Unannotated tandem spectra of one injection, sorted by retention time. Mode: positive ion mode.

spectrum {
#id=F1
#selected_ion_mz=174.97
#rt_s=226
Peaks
1) 120.94[33]
2) 122.95[30]
3) 124.97[26]
4) 133.98[26]
5) 138.95[44]
6) 139.95[28]
7) 140.96[38]
8) 156.96[62]
9) 168.96[26]
10) 174.98[100]
}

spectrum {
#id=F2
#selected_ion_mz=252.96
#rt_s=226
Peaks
1) 134.94[24]
2) 180.92[49]
3) 185.93[27]
4) 198.93[100]
5) 199.93[24]
6) 216.94[29]
7) 216.98[19]
8) 234.95[81]
9) 236.98[21]
10) 252.95[39]
}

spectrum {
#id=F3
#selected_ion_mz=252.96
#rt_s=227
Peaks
1) 69.89[22]
2) 136.04[20]
3) 136.95[19]
4) 186.92[19]
5) 195.40[19]
6) 195.90[21]
7) 198.93[65]
8) 215.91[20]
9) 216.94[19]
10) 234.95[100]
}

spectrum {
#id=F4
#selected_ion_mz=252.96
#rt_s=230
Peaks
1) 160.91[38]
2) 180.92[40]
3) 198.92[51]
4) 207.36[36]
5) 216.94[69]
6) 231.41[38]
7) 234.95[100]
8) 235.96[35]
9) 236.95[38]
10) 248.95[45]
}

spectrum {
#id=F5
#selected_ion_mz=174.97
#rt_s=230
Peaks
1) 88.95[22]
2) 120.95[34]
3) 133.97[23]
4) 138.95[100]
5) 140.95[27]
6) 141.96[22]
7) 156.96[49]
8) 157.95[25]
9) 158.96[36]
10) 174.97[50]
}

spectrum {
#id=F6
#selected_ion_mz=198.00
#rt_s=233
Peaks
1) 120.95[43]
2) 138.96[46]
3) 140.96[59]
4) 156.97[65]
5) 157.96[49]
6) 158.02[29]
7) 158.97[50]
8) 174.97[100]
9) 176.98[60]
10) 192.99[32]
}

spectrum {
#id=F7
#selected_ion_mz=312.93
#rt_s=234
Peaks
1) 134.67[28]
2) 173.15[30]
3) 182.91[38]
4) 222.14[35]
5) 242.88[34]
6) 276.91[100]
7) 294.92[30]
8) 296.92[47]
9) 299.91[30]
10) 312.93[30]
}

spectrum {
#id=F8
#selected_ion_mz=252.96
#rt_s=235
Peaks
1) 132.94[47]
2) 180.92[52]
3) 198.92[49]
4) 199.92[50]
5) 213.90[41]
6) 216.94[83]
7) 218.94[36]
8) 222.92[37]
9) 234.95[100]
10) 252.96[68]
}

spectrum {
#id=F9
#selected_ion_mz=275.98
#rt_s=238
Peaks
1) 65.10[55]
2) 135.94[40]
3) 153.96[38]
4) 196.92[51]
5) 198.93[85]
6) 212.92[48]
7) 216.94[100]
8) 228.92[42]
9) 234.95[72]
10) 245.49[37]
}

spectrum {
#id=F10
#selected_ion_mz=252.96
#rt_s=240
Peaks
1) 92.36[34]
2) 174.89[34]
3) 198.93[68]
4) 200.92[49]
5) 216.93[89]
6) 217.94[36]
7) 230.94[36]
8) 234.95[100]
9) 237.94[38]
10) 252.98[34]
}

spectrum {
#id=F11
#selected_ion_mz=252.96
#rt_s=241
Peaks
1) 89.60[24]
2) 163.96[24]
3) 180.92[26]
4) 188.40[27]
5) 195.91[26]
6) 198.93[93]
7) 200.93[26]
8) 216.94[60]
9) 221.92[24]
10) 234.95[100]
}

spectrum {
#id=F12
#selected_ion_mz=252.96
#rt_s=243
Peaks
1) 89.31[28]
2) 140.69[23]
3) 189.78[24]
4) 198.93[59]
5) 209.02[26]
6) 216.94[81]
7) 234.95[100]
8) 236.95[31]
9) 240.43[26]
10) 252.96[25]
}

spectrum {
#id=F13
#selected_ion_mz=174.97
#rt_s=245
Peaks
1) 61.78[14]
2) 88.95[15]
3) 97.96[14]
4) 112.97[16]
5) 118.93[14]
6) 134.94[17]
7) 138.95[38]
8) 140.96[22]
9) 156.96[100]
10) 174.98[29]
}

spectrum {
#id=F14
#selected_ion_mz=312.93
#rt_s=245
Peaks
1) 131.62[43]
2) 150.94[43]
3) 214.91[46]
4) 229.89[38]
5) 238.89[44]
6) 252.91[46]
7) 255.87[41]
8) 260.93[41]
9) 278.90[57]
10) 294.92[100]
}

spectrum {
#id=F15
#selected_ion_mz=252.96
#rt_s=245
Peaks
1) 53.26[23]
2) 128.46[27]
3) 143.94[26]
4) 195.94[24]
5) 198.92[32]
6) 216.94[58]
7) 217.44[26]
8) 217.90[25]
9) 218.93[23]
10) 234.95[100]
}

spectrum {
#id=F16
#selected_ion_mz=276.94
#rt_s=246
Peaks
1) 162.94[29]
2) 180.91[32]
3) 180.93[32]
4) 183.93[23]
5) 198.93[21]
6) 200.93[20]
7) 213.97[22]
8) 216.85[24]
9) 216.94[39]
10) 234.95[100]
}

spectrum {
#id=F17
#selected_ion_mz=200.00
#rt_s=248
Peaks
1) 120.95[40]
2) 122.95[65]
3) 138.96[59]
4) 152.96[33]
5) 156.96[100]
6) 158.97[95]
7) 169.40[36]
8) 174.98[40]
9) 176.97[51]
10) 194.92[35]
}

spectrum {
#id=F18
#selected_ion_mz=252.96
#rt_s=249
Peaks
1) 116.93[32]
2) 170.01[34]
3) 194.93[32]
4) 198.93[70]
5) 212.93[30]
6) 213.92[36]
7) 216.93[53]
8) 222.92[33]
9) 234.95[100]
10) 252.95[52]
}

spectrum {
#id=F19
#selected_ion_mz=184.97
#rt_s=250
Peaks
1) 97.96[56]
2) 115.96[97]
3) 120.95[100]
4) 124.97[88]
5) 133.98[88]
6) 134.93[50]
7) 136.95[64]
8) 142.98[57]
9) 145.94[50]
10) 156.98[53]
}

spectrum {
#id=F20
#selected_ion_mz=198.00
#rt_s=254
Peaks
1) 81.14[31]
2) 118.92[26]
3) 120.96[30]
4) 121.96[28]
5) 123.12[25]
6) 138.95[97]
7) 148.73[32]
8) 156.96[100]
9) 158.97[34]
10) 174.97[99]
}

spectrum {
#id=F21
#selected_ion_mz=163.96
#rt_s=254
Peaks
1) 88.95[34]
2) 97.96[33]
3) 106.01[45]
4) 106.96[44]
5) 107.96[38]
6) 115.97[40]
7) 124.97[35]
8) 133.93[38]
9) 133.98[100]
10) 142.98[49]
}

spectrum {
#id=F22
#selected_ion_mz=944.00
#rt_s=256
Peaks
1) 601.69[48]
2) 643.77[22]
3) 707.66[35]
4) 722.64[26]
5) 778.75[24]
6) 847.64[25]
7) 867.86[41]
8) 885.64[20]
9) 943.98[100]
10) 944.04[65]
}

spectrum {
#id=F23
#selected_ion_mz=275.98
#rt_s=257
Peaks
1) 56.91[31]
2) 78.72[35]
3) 116.93[32]
4) 180.92[33]
5) 198.93[100]
6) 211.41[48]
7) 216.94[31]
8) 234.41[32]
9) 234.96[74]
10) 265.43[33]
}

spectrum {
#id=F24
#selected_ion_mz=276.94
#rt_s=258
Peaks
1) 84.02[24]
2) 133.82[24]
3) 145.52[26]
4) 180.92[25]
5) 181.54[27]
6) 196.90[31]
7) 198.93[35]
8) 227.39[23]
9) 234.95[100]
10) 239.93[29]
}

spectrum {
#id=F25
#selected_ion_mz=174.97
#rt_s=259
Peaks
1) 124.98[28]
2) 133.98[37]
3) 134.94[43]
4) 138.94[30]
5) 138.95[58]
6) 140.95[28]
7) 145.95[27]
8) 156.96[52]
9) 172.96[54]
10) 174.97[100]
}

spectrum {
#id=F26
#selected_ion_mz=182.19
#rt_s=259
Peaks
1) 97.96[37]
2) 106.96[19]
3) 115.94[17]
4) 115.96[19]
5) 118.05[19]
6) 119.08[21]
7) 124.98[26]
8) 133.98[100]
9) 134.48[20]
10) 172.98[25]
}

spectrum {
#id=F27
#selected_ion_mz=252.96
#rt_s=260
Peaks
1) 140.92[24]
2) 154.95[25]
3) 172.97[26]
4) 198.93[74]
5) 199.92[24]
6) 216.94[81]
7) 230.93[30]
8) 232.92[24]
9) 234.95[100]
10) 252.96[48]
}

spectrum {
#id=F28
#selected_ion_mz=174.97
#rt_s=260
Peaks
1) 68.21[42]
2) 74.81[38]
3) 88.95[37]
4) 134.48[39]
5) 138.95[72]
6) 142.99[55]
7) 152.95[39]
8) 156.97[84]
9) 166.95[36]
10) 174.97[100]
}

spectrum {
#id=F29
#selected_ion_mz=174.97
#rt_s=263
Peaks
1) 115.97[38]
2) 117.45[36]
3) 120.94[63]
4) 121.76[39]
5) 132.94[36]
6) 138.95[88]
7) 142.99[40]
8) 156.96[100]
9) 160.57[45]
10) 174.97[56]
}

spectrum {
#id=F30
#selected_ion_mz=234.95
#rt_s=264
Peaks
1) 78.01[45]
2) 119.61[41]
3) 169.93[54]
4) 180.92[65]
5) 191.95[39]
6) 196.93[50]
7) 198.93[63]
8) 216.93[60]
9) 219.96[43]
10) 234.95[100]
}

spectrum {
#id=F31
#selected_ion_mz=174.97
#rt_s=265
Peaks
1) 116.93[23]
2) 117.00[25]
3) 124.97[22]
4) 134.94[42]
5) 138.95[52]
6) 140.95[36]
7) 156.96[100]
8) 158.97[25]
9) 167.38[24]
10) 174.97[48]
}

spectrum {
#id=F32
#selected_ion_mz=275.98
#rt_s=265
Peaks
1) 88.22[28]
2) 97.97[27]
3) 116.65[27]
4) 174.98[28]
5) 198.93[54]
6) 199.93[27]
7) 211.47[28]
8) 216.94[28]
9) 234.95[100]
10) 252.95[28]
}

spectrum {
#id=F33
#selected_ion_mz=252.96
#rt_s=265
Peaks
1) 59.16[29]
2) 122.72[29]
3) 156.98[27]
4) 158.92[35]
5) 198.93[49]
6) 216.93[100]
7) 232.60[29]
8) 234.95[95]
9) 236.96[35]
10) 252.96[34]
}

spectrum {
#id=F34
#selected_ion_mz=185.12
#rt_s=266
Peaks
1) 97.96[48]
2) 106.96[45]
3) 124.97[100]
4) 134.94[36]
5) 142.99[34]
6) 152.95[50]
7) 157.97[34]
8) 172.97[35]
9) 174.47[34]
10) 174.98[49]
}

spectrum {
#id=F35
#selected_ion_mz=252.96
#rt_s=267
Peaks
1) 60.53[28]
2) 146.43[26]
3) 152.95[28]
4) 162.71[25]
5) 180.92[29]
6) 198.93[59]
7) 210.94[27]
8) 216.94[100]
9) 234.95[62]
10) 252.95[39]
}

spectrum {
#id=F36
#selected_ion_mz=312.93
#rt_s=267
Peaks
1) 67.30[33]
2) 132.34[39]
3) 221.93[46]
4) 248.89[43]
5) 250.34[37]
6) 258.91[35]
7) 261.92[39]
8) 267.92[35]
9) 276.91[80]
10) 294.92[100]
}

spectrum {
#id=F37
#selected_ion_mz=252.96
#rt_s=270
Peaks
1) 177.68[23]
2) 178.14[24]
3) 192.80[26]
4) 192.95[22]
5) 198.93[100]
6) 216.94[42]
7) 230.93[25]
8) 234.90[23]
9) 234.95[83]
10) 236.95[35]
}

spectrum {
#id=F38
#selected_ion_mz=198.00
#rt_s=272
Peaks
1) 58.84[23]
2) 81.26[17]
3) 120.95[65]
4) 122.95[18]
5) 138.95[80]
6) 140.96[26]
7) 156.35[21]
8) 168.93[15]
9) 174.97[100]
10) 175.97[36]
}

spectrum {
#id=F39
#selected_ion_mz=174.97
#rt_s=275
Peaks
1) 125.47[31]
2) 125.94[32]
3) 133.97[31]
4) 134.95[40]
5) 138.97[33]
6) 139.95[33]
7) 142.99[35]
8) 147.95[35]
9) 156.96[100]
10) 174.97[100]
}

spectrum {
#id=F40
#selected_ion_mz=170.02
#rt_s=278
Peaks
1) 50.54[27]
2) 88.95[45]
3) 115.97[47]
4) 116.94[100]
5) 123.01[24]
6) 132.01[36]
7) 134.94[25]
8) 142.99[44]
9) 153.96[35]
}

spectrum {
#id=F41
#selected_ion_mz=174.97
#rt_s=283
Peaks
1) 51.00[33]
2) 90.98[31]
3) 116.93[41]
4) 124.97[40]
5) 134.94[43]
6) 138.69[33]
7) 138.95[100]
8) 156.96[59]
9) 158.97[41]
10) 174.97[93]
}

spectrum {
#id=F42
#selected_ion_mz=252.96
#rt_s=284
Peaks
1) 67.75[30]
2) 109.25[28]
3) 143.85[27]
4) 164.16[28]
5) 194.89[26]
6) 198.93[100]
7) 208.92[26]
8) 217.93[27]
9) 234.95[87]
10) 252.95[42]
}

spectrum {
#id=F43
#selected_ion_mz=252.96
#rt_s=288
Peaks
1) 160.91[32]
2) 170.96[31]
3) 198.92[84]
4) 200.04[37]
5) 204.96[33]
6) 211.57[33]
7) 216.94[60]
8) 218.94[52]
9) 223.95[38]
10) 234.95[100]
}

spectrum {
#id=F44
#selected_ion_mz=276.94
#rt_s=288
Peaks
1) 45.02[17]
2) 57.28[17]
3) 76.10[17]
4) 134.94[31]
5) 160.92[18]
6) 180.95[22]
7) 198.93[37]
8) 203.94[18]
9) 234.95[100]
10) 243.92[22]
}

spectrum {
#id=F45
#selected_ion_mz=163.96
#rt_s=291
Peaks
1) 107.07[55]
2) 110.06[45]
3) 120.94[53]
4) 124.97[98]
5) 134.66[55]
6) 134.95[49]
7) 142.99[47]
8) 144.48[62]
9) 145.95[100]
10) 148.91[48]
}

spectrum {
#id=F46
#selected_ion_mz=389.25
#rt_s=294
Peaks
1) 47.63[23]
2) 115.32[22]
3) 263.87[28]
4) 274.91[25]
5) 290.89[22]
6) 301.90[25]
7) 306.33[24]
8) 314.85[23]
9) 325.76[27]
10) 389.25[100]
}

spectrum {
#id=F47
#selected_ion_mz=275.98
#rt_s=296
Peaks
1) 72.13[27]
2) 134.94[25]
3) 156.82[27]
4) 198.93[73]
5) 216.94[47]
6) 230.42[27]
7) 234.95[100]
8) 236.95[46]
9) 253.95[36]
10) 266.89[27]
}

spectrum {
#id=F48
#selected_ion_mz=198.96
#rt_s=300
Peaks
1) 118.41[39]
2) 120.96[47]
3) 126.61[30]
4) 138.96[61]
5) 140.96[48]
6) 156.96[100]
7) 158.96[46]
8) 158.98[35]
9) 162.97[32]
10) 174.98[69]
}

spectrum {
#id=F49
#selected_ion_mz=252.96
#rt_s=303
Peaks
1) 52.60[22]
2) 56.64[22]
3) 83.02[22]
4) 132.90[21]
5) 174.94[25]
6) 188.55[30]
7) 198.93[100]
8) 200.94[21]
9) 216.94[33]
10) 234.95[63]
}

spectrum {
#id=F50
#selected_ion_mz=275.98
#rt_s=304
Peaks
1) 98.98[27]
2) 134.94[27]
3) 179.93[28]
4) 198.93[98]
5) 199.39[29]
6) 199.93[26]
7) 216.94[56]
8) 218.94[31]
9) 234.95[100]
10) 236.93[27]
}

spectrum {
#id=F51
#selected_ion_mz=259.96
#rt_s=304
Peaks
1) 90.93[36]
2) 149.07[46]
3) 151.93[40]
4) 152.95[38]
5) 198.92[90]
6) 202.92[47]
7) 208.92[38]
8) 216.93[100]
9) 218.93[37]
10) 234.94[96]
}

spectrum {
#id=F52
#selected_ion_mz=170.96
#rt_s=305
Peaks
1) 57.53[36]
2) 87.27[33]
3) 88.98[32]
4) 97.96[31]
5) 115.97[39]
6) 116.93[100]
7) 134.95[17]
8) 134.99[28]
9) 152.95[46]
10) 156.96[22]
}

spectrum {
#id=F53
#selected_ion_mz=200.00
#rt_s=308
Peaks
1) 98.00[26]
2) 117.95[27]
3) 120.95[36]
4) 122.95[51]
5) 138.96[31]
6) 140.97[26]
7) 156.97[45]
8) 174.97[44]
9) 174.98[100]
10) 176.98[33]
}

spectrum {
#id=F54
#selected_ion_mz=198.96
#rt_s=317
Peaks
1) 110.53[26]
2) 120.95[35]
3) 122.95[32]
4) 138.95[64]
5) 140.96[61]
6) 154.10[26]
7) 156.97[100]
8) 174.98[93]
9) 176.97[27]
10) 178.93[29]
}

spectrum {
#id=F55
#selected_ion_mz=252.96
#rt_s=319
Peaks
1) 61.56[42]
2) 61.72[40]
3) 70.61[40]
4) 149.09[41]
5) 198.93[100]
6) 212.92[44]
7) 216.95[46]
8) 234.95[47]
9) 237.94[39]
10) 252.96[51]
}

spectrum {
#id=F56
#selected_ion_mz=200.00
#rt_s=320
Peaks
1) 50.35[25]
2) 122.95[33]
3) 138.97[27]
4) 140.96[44]
5) 156.96[100]
6) 157.97[37]
7) 158.97[29]
8) 174.98[31]
9) 176.98[88]
10) 184.49[28]
}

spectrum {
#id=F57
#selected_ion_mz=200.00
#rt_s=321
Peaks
1) 115.38[42]
2) 122.95[50]
3) 138.96[100]
4) 140.96[52]
5) 145.96[44]
6) 156.96[58]
7) 158.97[96]
8) 174.01[39]
9) 174.97[44]
10) 192.99[45]
}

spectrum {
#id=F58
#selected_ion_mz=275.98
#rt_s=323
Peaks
1) 97.55[28]
2) 129.29[26]
3) 141.14[26]
4) 176.91[28]
5) 186.04[29]
6) 194.91[38]
7) 198.93[53]
8) 202.93[31]
9) 216.94[100]
10) 234.95[57]
}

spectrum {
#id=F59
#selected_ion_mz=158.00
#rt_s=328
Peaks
1) 92.11[23]
2) 106.96[50]
3) 115.53[16]
4) 116.94[72]
5) 120.94[32]
6) 124.97[24]
7) 133.98[100]
8) 134.94[50]
9) 134.98[43]
10) 152.95[23]
}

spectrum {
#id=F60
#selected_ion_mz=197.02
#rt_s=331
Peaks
1) 58.70[38]
2) 79.14[36]
3) 120.95[90]
4) 121.45[37]
5) 122.95[66]
6) 140.97[41]
7) 156.97[71]
8) 170.97[47]
9) 173.93[38]
10) 174.97[100]
}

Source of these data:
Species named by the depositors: Actinomyces
Acquired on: maXis
Data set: ICBG Stuffs Upload
